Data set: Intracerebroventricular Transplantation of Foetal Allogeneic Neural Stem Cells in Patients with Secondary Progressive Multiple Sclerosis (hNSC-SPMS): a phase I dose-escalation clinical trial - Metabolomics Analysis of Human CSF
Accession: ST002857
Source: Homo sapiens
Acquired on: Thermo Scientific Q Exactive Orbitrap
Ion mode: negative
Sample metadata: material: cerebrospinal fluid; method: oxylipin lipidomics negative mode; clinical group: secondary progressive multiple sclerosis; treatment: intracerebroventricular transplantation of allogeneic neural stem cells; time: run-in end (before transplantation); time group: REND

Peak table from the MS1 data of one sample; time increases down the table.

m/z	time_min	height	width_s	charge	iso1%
455.9851	4.03	3.2e4	3	-	-
456.9677	4.03	3.2e4	2	-	-
579.9987	4.03	3.1e4	3	-	-
269.1510	4.03	2.8e4	55	-	-
102.9309	4.03	2.5e4	4	-	-
179.0817	4.03	2.1e4	54	-	-
129.9746	4.03	2.1e4	6	-	-
297.5812	4.03	3.0e5	2	-	-
224.0314	4.03	2.7e5	2	-	-
296.5097	4.03	2.7e5	2	-	-
558.0170	4.03	2.0e5	3	1	40
317.0544	4.03	1.9e5	2	1	16
381.0536	4.03	1.7e5	3	1	39
314.6574	4.03	1.5e5	2	-	-
313.4948	4.03	1.4e5	2	-	-
680.0758	4.03	1.3e5	2	1	56
416.0018	4.03	1.2e5	2	1	30
225.1105	4.03	7.4e4	2	-	-
314.4895	4.03	6.7e4	2	-	-
157.1222	4.03	5.9e4	3	-	-
353.0492	4.03	5.1e4	2	-	-
127.0372	4.03	3.8e4	10	-	-
415.0027	4.03	3.5e4	3	-	-
151.0784	4.03	3.3e4	2	-	-
426.2867	4.03	3.0e4	4	-	-
423.1929	4.03	2.9e4	10	-	-
165.0659	4.03	2.9e4	14	-	-
431.1233	4.03	2.8e4	5	-	-
412.0068	4.03	2.5e4	3	-	-
312.5067	4.04	2.5e5	3	-	-
296.5185	4.04	1.5e5	3	-	-
451.0223	4.04	8.3e4	2	-	-
435.2960	4.04	8.3e4	3	-	-
391.2703	4.04	5.9e4	8	-	-
164.0820	4.04	5.4e4	18	-	-
281.0148	4.04	5.2e4	3	-	-
287.2225	4.04	4.5e4	3	-	-
222.6835	4.04	3.9e4	3	-	-
341.0740	4.04	3.7e4	2	-	-
182.0815	4.04	3.6e4	37	-	-
403.0480	4.04	3.4e4	2	-	-
430.3173	4.04	3.1e4	10	-	-
325.2382	4.04	2.6e4	4	-	-
433.0119	4.04	2.4e4	4	-	-
128.0705	4.04	2.4e4	5	-	-
452.9706	4.04	2.2e4	2	-	-
208.1084	4.04	2.0e4	3	-	-
313.6632	4.04	1.3e5	3	-	-
413.0029	4.04	7.6e4	4	-	-
297.5772	4.04	7.4e4	1	-	-
458.9684	4.04	5.5e4	3	-	-
525.0412	4.04	2.6e4	4	-	-
241.2169	4.04	2.2e4	40	-	-
127.0751	4.04	2.0e4	5	-	-
127.0388	4.05	3.7e4	4	-	-
240.0636	4.05	9.3e4	4	-	-
393.1050	4.06	2.4e4	4	-	-
391.2850	4.06	2.4e4	1	-	-
495.0488	4.07	2.9e5	2	1	34
449.0432	4.07	1.6e5	2	1	40
485.0196	4.07	5.1e4	2	-	-
541.0366	4.07	2.2e4	2	-	-
671.1000	4.07	2.1e4	3	-	-
283.1377	4.07	3.5e4	4	-	-
385.0814	4.07	2.7e4	2	-	-
316.9483	4.07	2.6e4	6	-	-
109.0394	4.08	9.1e4	26	-	-
173.0297	4.08	2.2e4	20	-	-
149.9359	4.08	2.0e4	8	-	-
428.3017	4.08	5.3e4	4	-	-
249.1533	4.09	3.4e4	3	-	-
242.0606	4.09	2.5e4	4	-	-
315.1810	4.10	4.7e4	2	-	-
277.1810	4.10	4.4e4	2	-	-
215.1648	4.10	9.1e4	4	1	17
569.1715	4.10	7.1e4	2	-	-
371.2442	4.10	7.0e4	2	-	-
209.0123	4.10	4.9e4	2	-	-
239.1649	4.10	3.2e4	2	-	-
301.0233	4.11	3.0e5	4	-	-
431.0328	4.11	2.6e5	6	1	33
419.0510	4.11	1.5e5	2	1	24
425.0535	4.11	1.3e5	4	1	27
301.0059	4.11	1.2e5	4	-	-
255.1602	4.11	1.0e5	4	-	-
315.0216	4.11	8.4e4	3	-	-
302.0230	4.11	4.3e4	3	-	-
367.0141	4.11	3.8e4	3	-	-
323.1476	4.11	3.1e4	2	-	-
302.0053	4.11	2.7e4	3	-	-
285.2073	4.12	2.0e5	3	1	17
747.3759	4.12	9.0e4	4	1	51
247.1702	4.12	6.0e4	2	-	-
307.1895	4.12	3.7e4	3	-	-
309.2073	4.12	3.5e4	3	-	-
333.2078	4.12	2.4e4	2	-	-
329.0735	4.12	4.9e4	2	-	-
391.2856	4.13	2.5e5	2	1	31
525.0414	4.13	4.6e4	2	1	45
459.2732	4.13	3.7e4	2	-	-
